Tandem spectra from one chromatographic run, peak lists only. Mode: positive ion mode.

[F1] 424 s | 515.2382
98.093 [0.031]
105.002 [0.104]
106.005 [0.032]
115.021 [0.227]
116.029 [0.030]
116.044 [0.031]
119.017 [0.060]
127.903 [0.034]
133.033 [0.053]
135.057 [0.032]
143.017 [1.000]
144.018 [0.136]
145.012 [0.088]
161.027 [0.074]
193.186 [0.032]
273.181 [0.032]
329.223 [0.039]
371.162 [0.030]
496.182 [0.032]

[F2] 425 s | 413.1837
105.065 [0.500]
113.070 [0.440]
142.928 [0.720]
143.867 [0.680]
172.079 [0.600]
196.188 [0.780]
200.003 [0.660]
216.990 [0.600]
217.104 [0.620]
283.259 [0.740]
317.107 [1.000]
356.994 [0.440]
357.431 [0.240]
366.411 [0.520]

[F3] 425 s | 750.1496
147.118 [0.089]
185.885 [0.091]
245.071 [0.097]
269.099 [0.103]
315.056 [0.093]
387.261 [0.097]
491.145 [0.093]
577.368 [0.091]
578.314 [0.089]
639.316 [0.093]
693.355 [0.165]
694.341 [0.120]
694.375 [0.144]
695.318 [0.138]
696.342 [0.115]
708.484 [0.089]
709.376 [1.000]
710.378 [0.390]
711.370 [0.643]
712.378 [0.212]
713.372 [0.097]
714.393 [0.089]

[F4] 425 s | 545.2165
115.087 [0.443]
120.922 [0.417]
134.939 [0.452]
142.924 [0.357]
153.023 [0.339]
173.088 [0.426]
180.947 [0.635]
212.983 [0.348]
219.003 [0.348]
221.126 [0.374]
223.006 [0.409]
230.999 [0.435]
234.958 [1.000]
246.029 [0.374]
275.277 [0.391]
342.273 [0.391]
419.146 [0.357]
427.915 [0.461]
436.135 [0.400]
509.152 [0.383]
511.131 [0.626]
511.743 [0.417]

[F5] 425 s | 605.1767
143.019 [0.160]
162.938 [0.138]
177.128 [0.154]
259.004 [0.088]
264.086 [0.151]
341.978 [0.113]
343.091 [0.157]
346.268 [0.145]
370.208 [0.123]
429.296 [0.113]
449.351 [0.094]
461.216 [0.094]
480.564 [0.132]
517.368 [0.170]
530.406 [0.094]
536.985 [0.097]
537.211 [0.104]
537.397 [1.000]
537.457 [0.085]
538.402 [0.390]
540.390 [0.094]
603.408 [0.132]

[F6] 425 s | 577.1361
160.965 [0.243]
168.940 [0.243]
182.132 [0.412]
196.942 [0.265]
220.987 [0.368]
222.953 [0.257]
224.939 [0.265]
240.962 [1.000]
241.959 [0.309]
242.956 [0.529]
253.014 [0.287]
317.955 [0.346]
371.166 [0.243]
409.137 [0.368]
409.167 [0.412]
411.335 [0.294]
417.254 [0.250]
464.289 [0.257]
547.165 [0.302]
574.439 [0.294]
575.359 [0.287]
575.411 [0.257]

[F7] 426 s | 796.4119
97.061 [0.046]
107.088 [0.047]
109.918 [0.056]
115.022 [0.138]
143.017 [1.000]
145.012 [0.150]
149.133 [0.047]
153.136 [0.047]
161.027 [0.194]
232.962 [0.053]
249.962 [0.048]
282.283 [0.170]
329.216 [0.267]
330.221 [0.056]
331.215 [0.085]
347.217 [0.089]
367.216 [0.044]
515.409 [0.053]
517.426 [0.060]
534.378 [0.048]
544.375 [0.045]
580.043 [0.047]

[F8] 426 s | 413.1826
265.071 [0.679]
270.055 [1.000]
271.125 [0.641]
287.901 [0.472]
292.232 [0.491]
296.025 [0.302]
305.826 [0.396]
324.322 [0.698]
409.843 [0.302]

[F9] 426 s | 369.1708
286.140 [1.000]
294.096 [0.750]
303.832 [0.096]

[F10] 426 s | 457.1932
105.065 [0.894]
163.111 [1.000]
174.981 [0.574]
177.131 [0.765]
196.886 [0.659]
211.111 [0.872]
222.899 [0.319]
258.204 [0.106]
261.135 [0.830]
298.303 [0.447]
306.770 [0.702]
334.395 [0.468]
343.914 [0.809]
373.151 [0.702]
436.842 [0.958]
455.019 [0.872]

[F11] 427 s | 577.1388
119.087 [0.282]
132.986 [0.321]
168.938 [0.336]
168.960 [0.191]
170.926 [0.328]
185.890 [0.229]
186.950 [0.198]
196.933 [0.206]
240.961 [1.000]
241.944 [0.344]
242.953 [0.672]
243.945 [0.290]
306.679 [0.160]
376.044 [0.160]
387.328 [0.183]
409.148 [0.450]
499.068 [0.260]
574.387 [0.344]
575.422 [0.618]

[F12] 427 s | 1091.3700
160.962 [0.090]
217.909 [0.097]
226.947 [0.090]
240.957 [0.327]
263.867 [0.093]
352.986 [0.124]
409.148 [0.361]
411.152 [0.228]
412.154 [0.095]
474.233 [0.095]
522.961 [0.102]
538.438 [0.095]
539.394 [0.095]
544.367 [0.115]
575.424 [0.196]
576.115 [0.115]
576.426 [0.147]
577.333 [1.000]
577.424 [0.104]
578.333 [0.946]
579.334 [0.445]
580.346 [0.104]

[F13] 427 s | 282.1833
95.084 [1.000]
97.061 [0.297]
100.112 [0.280]
101.113 [0.365]
105.073 [0.322]
109.103 [0.415]
111.078 [0.373]
111.122 [0.432]
122.999 [0.331]
123.119 [0.475]
125.099 [0.331]
133.103 [0.390]
135.112 [0.365]
143.140 [0.407]
149.109 [0.356]
170.173 [0.415]
177.157 [0.288]
184.203 [0.415]
195.111 [0.322]
202.185 [0.441]
224.232 [0.356]
264.271 [0.339]

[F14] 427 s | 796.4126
97.067 [0.073]
100.891 [0.071]
109.099 [0.073]
115.022 [0.175]
122.116 [0.071]
133.030 [0.133]
143.016 [1.000]
156.173 [0.071]
161.028 [0.242]
162.027 [0.136]
179.062 [0.070]
265.257 [0.123]
282.280 [0.146]
329.164 [0.070]
329.215 [0.143]
330.217 [0.116]
450.792 [0.069]
537.399 [0.083]
542.354 [0.080]
543.370 [0.071]
543.889 [0.094]
749.373 [0.094]

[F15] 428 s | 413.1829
106.075 [0.310]
109.102 [0.742]
153.052 [0.655]
180.947 [0.758]
183.211 [0.655]
239.055 [0.603]
259.241 [0.310]
296.340 [1.000]
298.358 [0.534]
325.894 [0.534]
354.341 [0.569]
367.273 [0.552]
371.155 [0.655]
396.409 [0.362]

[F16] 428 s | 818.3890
123.081 [0.080]
128.077 [0.127]
157.982 [0.068]
180.904 [0.070]
185.099 [0.074]
197.093 [0.082]
352.810 [0.072]
378.685 [0.072]
403.242 [0.090]
408.853 [0.070]
428.942 [0.092]
477.802 [0.076]
487.043 [0.082]
492.562 [0.100]
509.064 [0.121]
537.318 [0.102]
537.395 [1.000]
538.400 [0.281]
539.393 [0.238]
540.395 [0.182]
580.427 [0.107]
751.920 [0.078]

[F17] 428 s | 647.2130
120.090 [0.953]
121.014 [0.500]
130.160 [0.641]
133.979 [0.500]
139.018 [0.578]
147.116 [0.641]
161.132 [0.578]
171.023 [0.484]
226.949 [0.610]
250.186 [0.703]
393.324 [0.781]
440.536 [0.656]
441.305 [0.531]
481.267 [0.484]
503.292 [0.531]
537.403 [1.000]
539.479 [0.563]
571.348 [0.500]
578.290 [0.547]
591.387 [0.531]
628.837 [0.672]
645.390 [0.594]

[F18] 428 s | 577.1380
107.049 [0.206]
143.014 [0.211]
168.939 [0.246]
184.885 [0.200]
212.960 [0.166]
220.100 [0.206]
222.937 [0.292]
240.961 [1.000]
242.961 [0.531]
243.964 [0.149]
288.120 [0.280]
321.136 [0.251]
400.234 [0.183]
409.156 [0.371]
411.168 [0.223]
449.293 [0.234]
463.318 [0.177]
464.300 [0.223]
487.321 [0.257]
568.810 [0.166]
575.352 [0.229]
575.413 [0.223]

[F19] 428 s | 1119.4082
269.859 [0.081]
321.193 [0.096]
353.330 [0.088]
369.267 [0.075]
379.197 [0.122]
396.917 [0.079]
397.873 [0.075]
439.125 [0.081]
440.193 [0.081]
458.839 [0.081]
463.772 [0.083]
465.394 [0.081]
481.219 [0.094]
524.118 [0.088]
535.958 [0.083]
536.534 [0.077]
537.393 [1.000]
538.396 [0.498]
539.398 [0.278]
540.423 [0.098]
603.329 [0.109]
867.532 [0.077]

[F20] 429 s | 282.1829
95.081 [0.194]
97.065 [0.367]
107.082 [0.194]
109.101 [0.490]
114.966 [0.439]
124.116 [0.367]
125.098 [0.265]
135.122 [1.000]
148.871 [0.265]
149.123 [0.500]
177.160 [0.408]
182.070 [0.439]
197.160 [0.143]
208.916 [0.255]

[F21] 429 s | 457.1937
149.021 [0.621]
175.115 [0.535]
180.797 [0.638]
204.820 [0.655]
209.100 [0.655]
234.275 [0.673]
244.100 [0.741]
286.046 [0.638]
297.149 [0.604]
341.173 [0.604]
368.854 [1.000]
375.809 [0.811]
381.914 [0.896]
385.903 [0.586]
393.044 [0.759]
393.818 [0.552]
393.991 [0.690]
417.237 [0.655]
417.339 [0.621]
434.433 [0.724]
437.833 [0.776]
455.192 [0.604]

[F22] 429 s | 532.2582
106.009 [0.254]
115.018 [0.315]
117.021 [0.177]
119.090 [0.188]
133.032 [0.182]
140.045 [0.221]
143.018 [1.000]
144.020 [0.215]
144.090 [0.249]
161.024 [0.215]
254.006 [0.188]
329.218 [0.188]
343.269 [0.260]
346.798 [0.254]
374.155 [0.287]
385.161 [0.221]
403.180 [0.265]
404.165 [0.166]
409.154 [0.365]
487.328 [0.282]
492.345 [0.227]
515.442 [0.199]

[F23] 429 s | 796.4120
106.946 [0.311]
121.100 [0.311]
137.102 [0.270]
143.015 [1.000]
144.010 [0.250]
161.026 [0.351]
170.155 [0.365]
190.971 [0.338]
239.092 [0.291]
279.121 [0.257]
282.195 [0.277]
301.218 [0.270]
329.110 [0.358]
371.162 [0.297]
417.128 [0.365]
480.315 [0.263]
489.149 [0.365]
538.402 [0.324]
544.364 [0.318]
580.024 [0.324]
595.998 [0.270]
711.389 [0.311]

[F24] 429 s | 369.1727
95.898 [0.869]
107.090 [1.000]
113.846 [0.557]
133.972 [0.656]
202.092 [0.082]
268.259 [0.623]
324.325 [0.640]

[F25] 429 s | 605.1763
129.985 [0.099]
196.992 [0.080]
231.079 [0.076]
241.065 [0.099]
250.970 [0.082]
285.252 [0.069]
305.683 [0.105]
339.260 [0.095]
364.274 [0.072]
369.206 [0.097]
424.878 [0.072]
471.229 [0.093]
537.393 [1.000]
537.465 [0.084]
538.396 [0.219]
539.385 [0.099]
540.431 [0.086]
582.889 [0.093]
586.609 [0.078]
597.680 [0.099]
601.472 [0.082]
603.406 [0.547]

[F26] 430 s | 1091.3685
198.935 [0.105]
240.958 [0.241]
242.958 [0.101]
267.285 [0.086]
313.112 [0.082]
314.374 [0.101]
409.145 [0.443]
410.148 [0.093]
411.149 [0.159]
412.132 [0.108]
415.211 [0.092]
450.863 [0.103]
486.836 [0.082]
531.020 [0.090]
537.398 [0.103]
551.349 [0.093]
569.583 [0.082]
575.429 [0.101]
577.333 [1.000]
578.332 [0.265]
579.326 [0.643]
580.334 [0.359]

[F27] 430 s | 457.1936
136.074 [1.000]
156.887 [0.588]
218.985 [0.686]
271.086 [0.706]
322.918 [0.275]
326.950 [0.863]
341.066 [0.431]
368.131 [0.765]
373.189 [0.471]
409.134 [0.255]
412.777 [0.784]
414.319 [0.784]
418.755 [0.608]
455.326 [0.863]

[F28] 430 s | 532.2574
102.069 [0.175]
104.120 [0.198]
104.997 [0.171]
114.987 [0.143]
115.017 [0.180]
119.021 [0.267]
136.090 [0.180]
143.017 [1.000]
145.018 [0.152]
161.022 [0.161]
204.140 [0.157]
235.004 [0.171]
260.142 [0.198]
385.172 [0.198]
403.189 [0.171]
403.425 [0.203]
450.259 [0.267]
463.197 [0.267]
514.456 [0.217]
515.468 [0.161]
529.351 [0.152]
530.446 [0.184]

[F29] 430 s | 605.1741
133.981 [0.176]
158.966 [0.146]
200.113 [0.126]
222.154 [0.184]
233.010 [0.153]
284.271 [0.188]
316.165 [0.142]
361.812 [0.103]
373.109 [0.092]
438.982 [0.142]
525.120 [0.138]
535.321 [0.111]
537.390 [1.000]
538.406 [0.425]
539.395 [0.192]
540.412 [0.107]
542.431 [0.165]
557.399 [0.126]
569.873 [0.126]
601.989 [0.161]
602.565 [0.126]
603.403 [0.693]

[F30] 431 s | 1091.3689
240.958 [0.258]
241.968 [0.143]
242.957 [0.100]
299.886 [0.080]
366.815 [0.080]
409.142 [0.296]
410.143 [0.130]
411.151 [0.115]
437.782 [0.073]
457.433 [0.073]
484.178 [0.091]
575.425 [0.175]
575.432 [0.163]
576.109 [0.073]
576.414 [0.103]
576.596 [0.082]
577.334 [1.000]
578.336 [0.281]
579.335 [0.656]
580.320 [0.266]
581.327 [0.151]
590.365 [0.075]

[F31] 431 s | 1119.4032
147.082 [0.066]
172.118 [0.075]
212.992 [0.065]
242.855 [0.061]
362.918 [0.071]
404.397 [0.060]
470.292 [0.061]
471.108 [0.097]
474.086 [0.074]
474.113 [0.063]
536.030 [0.078]
537.148 [0.068]
537.392 [1.000]
538.394 [0.582]
538.448 [0.065]
539.394 [0.108]
540.394 [0.095]
647.357 [0.066]
743.510 [0.077]
795.353 [0.063]
850.631 [0.063]
984.744 [0.069]

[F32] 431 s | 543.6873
134.944 [0.873]
144.123 [0.982]
178.950 [0.909]
181.944 [0.854]
188.922 [0.982]
190.936 [0.873]
199.154 [0.782]
203.963 [0.800]
210.181 [0.836]
212.049 [1.000]
218.985 [0.800]
219.000 [0.927]
231.963 [1.000]
234.961 [0.854]
235.966 [0.836]
236.964 [0.782]
261.023 [0.800]
329.124 [0.764]
333.120 [0.873]
507.165 [0.782]
540.380 [0.964]
541.396 [1.000]

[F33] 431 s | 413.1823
169.924 [1.000]
189.119 [0.833]
223.053 [0.815]
289.273 [0.611]
318.271 [0.296]
371.154 [0.593]
383.194 [0.222]
398.158 [0.537]
410.471 [0.889]
411.290 [0.648]

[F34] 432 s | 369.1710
142.163 [0.896]
142.943 [0.667]
175.002 [1.000]
185.028 [0.625]
192.134 [0.104]
252.135 [0.812]
283.285 [0.833]
286.106 [0.146]
311.153 [0.646]
315.161 [0.812]
324.328 [0.854]
366.301 [0.542]

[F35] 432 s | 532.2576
115.019 [0.224]
123.116 [0.315]
133.068 [0.206]
135.078 [0.315]
142.824 [0.206]
142.940 [0.218]
143.015 [1.000]
143.062 [0.200]
144.017 [0.236]
161.126 [0.242]
226.946 [0.206]
234.990 [0.303]
245.146 [0.267]
268.076 [0.242]
283.021 [0.151]
329.221 [0.291]
342.991 [0.224]
369.687 [0.151]
369.775 [0.194]
381.047 [0.267]
511.189 [0.224]
529.385 [0.218]

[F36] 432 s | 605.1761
190.968 [0.161]
208.948 [0.104]
260.939 [0.121]
265.956 [0.107]
285.222 [0.121]
310.307 [0.258]
319.867 [0.134]
333.078 [0.181]
367.349 [0.151]
391.951 [0.117]
480.031 [0.131]
517.377 [0.114]
524.235 [0.114]
532.314 [0.201]
534.203 [0.141]
537.393 [1.000]
538.391 [0.373]
539.381 [0.107]
541.421 [0.097]
555.085 [0.097]
603.318 [0.124]
603.409 [0.436]

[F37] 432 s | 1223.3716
240.954 [0.075]
298.742 [0.060]
405.178 [0.066]
409.143 [0.398]
411.140 [0.085]
420.655 [0.061]
464.324 [0.059]
537.392 [0.131]
538.387 [0.126]
577.334 [1.000]
577.400 [0.069]
578.336 [0.260]
579.194 [0.057]
579.331 [0.331]
580.329 [0.139]
599.369 [0.059]
615.250 [0.057]
705.515 [0.070]
709.371 [0.210]
710.381 [0.099]
711.385 [0.086]
712.396 [0.057]

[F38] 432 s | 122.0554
106.063 [0.468]
107.072 [1.000]

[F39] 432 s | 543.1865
155.862 [0.395]
173.069 [0.438]
180.941 [0.377]
202.961 [0.491]
208.887 [0.395]
219.008 [0.456]
230.991 [0.438]
232.989 [0.395]
234.946 [0.377]
234.989 [0.500]
247.003 [0.579]
257.277 [0.386]
272.993 [0.386]
274.049 [0.412]
288.072 [0.395]
289.056 [0.719]
311.954 [0.482]
474.310 [0.386]
498.383 [0.377]
510.163 [0.438]
540.391 [0.667]
541.405 [1.000]

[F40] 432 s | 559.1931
195.152 [1.000]
223.916 [0.102]
225.877 [0.265]
226.952 [0.918]
233.034 [0.367]
293.987 [0.633]
409.194 [0.653]
411.246 [0.918]
445.092 [0.184]
446.663 [0.469]
446.987 [0.388]
461.357 [0.836]
505.521 [0.857]
513.366 [0.673]
556.365 [0.326]
556.473 [0.571]
557.394 [0.714]

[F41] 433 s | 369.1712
107.084 [0.913]
159.139 [0.826]
268.080 [0.782]
268.255 [0.500]
288.745 [0.261]
330.982 [1.000]
331.008 [0.717]
331.073 [0.543]
352.391 [0.674]
366.895 [0.435]
367.258 [0.261]

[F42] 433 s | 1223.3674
95.953 [0.093]
166.213 [0.083]
240.889 [0.090]
240.956 [0.115]
241.965 [0.090]
242.961 [0.111]
279.802 [0.084]
331.153 [0.084]
371.143 [0.093]
402.243 [0.090]
409.148 [0.171]
410.151 [0.178]
537.383 [0.135]
552.906 [0.083]
577.333 [1.000]
578.338 [0.375]
579.329 [0.652]
580.338 [0.093]
709.377 [0.314]
710.396 [0.246]
711.367 [0.250]
712.392 [0.129]

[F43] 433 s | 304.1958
117.144 [0.352]
122.096 [0.494]
185.952 [0.341]
212.239 [1.000]
213.242 [0.385]
291.185 [0.692]

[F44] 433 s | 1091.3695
178.942 [0.091]
240.962 [0.249]
241.968 [0.083]
243.957 [0.081]
409.146 [0.382]
409.202 [0.086]
410.137 [0.107]
411.146 [0.229]
412.155 [0.113]
439.329 [0.091]
496.394 [0.086]
537.391 [0.107]
555.512 [0.081]
575.426 [0.083]
576.429 [0.095]
576.459 [0.109]
576.874 [0.105]
577.336 [1.000]
578.333 [0.489]
579.331 [0.735]
580.338 [0.123]
1088.528 [0.109]

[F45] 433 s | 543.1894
119.058 [0.550]
156.019 [0.420]
162.869 [0.610]
162.935 [0.800]
180.946 [0.420]
188.931 [0.440]
189.977 [0.470]
194.925 [0.470]
204.974 [0.470]
265.155 [0.440]
273.057 [0.710]
329.118 [0.420]
331.102 [0.420]
332.142 [0.420]
371.214 [0.820]
408.993 [0.490]
457.339 [0.520]
499.352 [0.450]
510.141 [0.430]
540.398 [0.930]
541.310 [0.580]
541.397 [1.000]

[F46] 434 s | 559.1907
153.008 [0.823]
189.950 [0.706]
198.086 [0.745]
217.087 [0.745]
245.152 [0.373]
249.050 [0.706]
251.125 [0.942]
263.036 [0.785]
272.214 [0.804]
319.131 [0.882]
319.764 [0.333]
331.116 [0.765]
352.899 [1.000]
536.870 [0.431]
536.911 [0.176]
548.143 [0.451]
555.887 [0.922]
557.324 [0.373]

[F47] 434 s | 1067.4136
216.917 [0.109]
282.968 [0.090]
371.170 [0.080]
376.187 [0.080]
380.131 [0.074]
423.153 [0.072]
424.784 [0.072]
509.180 [0.080]
537.388 [0.268]
538.387 [0.090]
548.176 [0.101]
551.413 [0.221]
552.420 [0.123]
552.855 [0.076]
553.256 [0.134]
553.365 [1.000]
554.030 [0.081]
554.372 [0.307]
555.371 [0.295]
555.424 [0.076]
666.964 [0.074]
1051.699 [0.080]

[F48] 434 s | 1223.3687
240.957 [0.166]
242.955 [0.098]
251.027 [0.074]
269.865 [0.085]
409.144 [0.243]
410.150 [0.086]
411.137 [0.101]
411.147 [0.093]
471.156 [0.078]
474.488 [0.085]
503.135 [0.074]
537.394 [0.214]
538.398 [0.178]
577.331 [1.000]
578.334 [0.446]
579.332 [0.773]
580.336 [0.208]
581.329 [0.134]
709.384 [0.136]
710.380 [0.083]
711.377 [0.197]
712.376 [0.093]

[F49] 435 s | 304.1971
109.108 [0.413]
131.953 [0.358]
132.988 [0.083]
163.146 [0.367]
211.128 [0.330]
212.238 [1.000]
213.236 [0.248]
290.144 [0.312]

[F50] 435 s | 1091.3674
240.958 [0.379]
242.953 [0.143]
409.146 [0.431]
410.153 [0.270]
410.976 [0.065]
411.148 [0.172]
457.969 [0.065]
459.158 [0.065]
507.735 [0.075]
514.701 [0.080]
556.929 [0.081]
563.619 [0.075]
575.430 [0.204]
576.427 [0.098]
577.332 [1.000]
578.334 [0.467]
578.405 [0.078]
579.333 [0.406]
579.403 [0.075]
580.338 [0.177]
581.327 [0.107]
1087.753 [0.066]

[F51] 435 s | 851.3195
115.021 [0.096]
143.018 [0.213]
161.033 [0.107]
177.130 [0.115]
186.056 [0.104]
205.895 [0.117]
242.926 [0.123]
248.887 [0.139]
284.845 [0.096]
329.218 [0.179]
331.261 [0.101]
334.155 [0.096]
335.252 [0.099]
338.242 [0.144]
338.338 [0.149]
344.973 [0.112]
360.137 [0.109]
387.143 [0.101]
388.853 [0.109]
537.391 [1.000]
538.393 [0.493]
539.419 [0.109]

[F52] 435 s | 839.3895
109.000 [0.335]
137.004 [0.302]
158.963 [0.269]
163.047 [0.295]
184.885 [0.302]
185.082 [0.262]
248.100 [0.275]
275.085 [0.349]
276.024 [0.295]
303.204 [0.302]
325.271 [0.785]
325.832 [0.262]
327.804 [0.302]
329.023 [0.309]
370.135 [0.315]
373.236 [0.275]
537.395 [1.000]
538.396 [0.409]
539.387 [0.362]
591.381 [0.282]
677.620 [0.248]
837.557 [0.570]

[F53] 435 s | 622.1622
144.080 [0.277]
170.939 [0.348]
194.958 [0.239]
224.948 [0.310]
224.972 [0.310]
226.949 [0.264]
240.959 [0.665]
242.962 [0.478]
243.963 [0.271]
331.106 [0.245]
411.151 [0.445]
412.146 [0.252]
413.971 [0.310]
537.390 [0.361]
538.388 [0.658]
557.338 [0.258]
577.328 [0.264]
578.332 [0.400]
579.333 [1.000]
579.439 [0.271]
619.393 [0.245]
619.433 [0.348]

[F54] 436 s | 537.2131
144.963 [0.333]
184.171 [0.325]
214.071 [0.389]
245.009 [0.317]
309.085 [0.373]
312.661 [0.373]
331.181 [0.365]
357.159 [0.381]
361.774 [0.325]
369.203 [1.000]
370.199 [0.333]
385.184 [0.349]
403.164 [0.381]
418.022 [0.341]
422.706 [0.317]
423.361 [0.357]
454.530 [0.397]
456.854 [0.421]
487.266 [0.397]
487.688 [0.373]
488.290 [0.413]
535.311 [0.325]

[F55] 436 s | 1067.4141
128.948 [0.069]
273.091 [0.067]
352.892 [0.067]
368.720 [0.081]
456.854 [0.074]
462.747 [0.085]
465.723 [0.069]
487.209 [0.099]
537.381 [0.159]
538.394 [0.069]
551.410 [0.127]
551.484 [0.102]
552.432 [0.116]
553.249 [0.243]
553.368 [1.000]
554.278 [0.116]
554.367 [0.215]
555.253 [0.071]
555.363 [0.198]
589.122 [0.069]
718.819 [0.072]
867.741 [0.069]

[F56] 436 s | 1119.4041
173.114 [0.071]
192.849 [0.068]
270.968 [0.065]
291.885 [0.073]
337.865 [0.071]
371.150 [0.068]
420.483 [0.081]
475.121 [0.061]
537.394 [1.000]
537.797 [0.061]
538.399 [0.207]
539.386 [0.117]
540.393 [0.068]
540.424 [0.065]
591.414 [0.063]
603.391 [0.063]
604.398 [0.063]
607.313 [0.065]
607.387 [0.070]
609.345 [0.076]
677.656 [0.071]
806.211 [0.063]

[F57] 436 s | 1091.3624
238.910 [0.093]
240.959 [0.332]
241.814 [0.100]
242.955 [0.317]
292.712 [0.091]
323.100 [0.100]
331.721 [0.106]
409.146 [0.288]
410.213 [0.095]
411.142 [0.322]
412.154 [0.137]
429.687 [0.089]
451.814 [0.095]
537.389 [0.098]
575.420 [0.166]
577.334 [1.000]
578.334 [0.288]
579.130 [0.095]
579.328 [0.429]
580.326 [0.149]
581.323 [0.112]
745.465 [0.091]

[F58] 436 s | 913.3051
129.991 [0.059]
156.134 [0.032]
184.887 [0.036]
194.791 [0.040]
212.098 [0.042]
213.035 [0.039]
214.869 [0.039]
226.940 [0.043]
242.979 [0.035]
243.065 [0.044]
245.997 [0.032]
252.018 [0.048]
277.961 [0.057]
328.849 [0.036]
358.315 [0.035]
393.241 [0.039]
399.207 [1.000]
400.212 [0.328]
401.142 [0.044]
401.204 [0.202]
537.388 [0.087]
539.381 [0.032]

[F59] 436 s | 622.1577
175.057 [0.531]
196.079 [0.409]
205.960 [0.383]
225.109 [0.452]
240.959 [0.687]
242.955 [1.000]
243.003 [0.374]
260.030 [0.400]
310.307 [0.557]
333.122 [0.374]
341.319 [0.383]
384.251 [0.400]
411.143 [0.505]
452.944 [0.391]
454.072 [0.383]
502.434 [0.417]
505.991 [0.461]
537.386 [0.757]
539.405 [0.374]
579.336 [0.557]
580.315 [0.757]
619.439 [0.383]

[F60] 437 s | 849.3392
107.961 [0.180]
121.097 [0.243]
143.016 [0.447]
161.020 [0.209]
184.901 [0.325]
223.991 [0.223]
249.965 [0.189]
252.884 [0.204]
307.970 [0.175]
311.975 [0.180]
333.180 [0.189]
336.111 [0.204]
336.202 [0.180]
337.097 [0.461]
339.234 [0.238]
430.769 [0.238]
439.157 [0.194]
536.413 [0.223]
537.390 [1.000]
540.377 [0.184]
653.320 [0.209]
780.515 [0.184]

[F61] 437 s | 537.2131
135.085 [0.274]
216.981 [0.279]
235.001 [0.236]
273.266 [0.247]
287.154 [0.263]
292.004 [0.263]
293.212 [0.253]
304.192 [0.236]
312.358 [0.269]
317.128 [0.236]
330.855 [0.247]
369.206 [1.000]
371.208 [0.387]
376.287 [0.333]
386.196 [0.236]
426.044 [0.360]
428.335 [0.247]
477.714 [0.253]
508.672 [0.263]
515.219 [0.247]
527.823 [0.323]
535.100 [0.306]

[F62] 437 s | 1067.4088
218.182 [0.081]
227.934 [0.091]
288.102 [0.091]
335.881 [0.124]
411.197 [0.089]
417.269 [0.134]
419.158 [0.086]
441.772 [0.091]
507.232 [0.108]
531.175 [0.084]
537.397 [0.385]
538.410 [0.096]
539.401 [0.091]
551.412 [0.167]
552.422 [0.129]
553.253 [0.550]
553.366 [1.000]
554.367 [0.366]
555.367 [0.239]
556.349 [0.151]
557.337 [0.086]
674.411 [0.110]

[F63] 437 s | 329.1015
104.914 [0.453]
122.922 [0.432]
130.996 [0.389]
134.946 [0.400]
136.941 [0.547]
144.935 [0.368]
153.018 [0.358]
154.945 [0.516]
160.009 [0.474]
162.934 [1.000]
164.933 [0.337]
174.939 [0.568]
180.949 [0.442]
181.949 [0.505]
182.952 [0.537]
186.930 [0.368]
187.227 [0.537]
202.964 [0.337]
216.997 [0.653]
218.973 [0.411]
232.991 [0.411]
326.374 [0.411]

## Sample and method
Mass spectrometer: maXis
Preparation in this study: Compounds diluted from 10 mM DMSO stock into methanol to 10 µM; Kinetex C18 column, 7 min water-acetonitrile gradient with 0.1% formic acid, Bruker maXis qTOF, positive ESI, data-dependent MS/MS.
Extract: methanol
Material: BELLADONNINE
Method: Bruker maXis qTOF, C18, positive ESI, data-dependent MS/MS
Run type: standard
Dataset: Pretwick Phytochemical Library (NIH)
MassIVE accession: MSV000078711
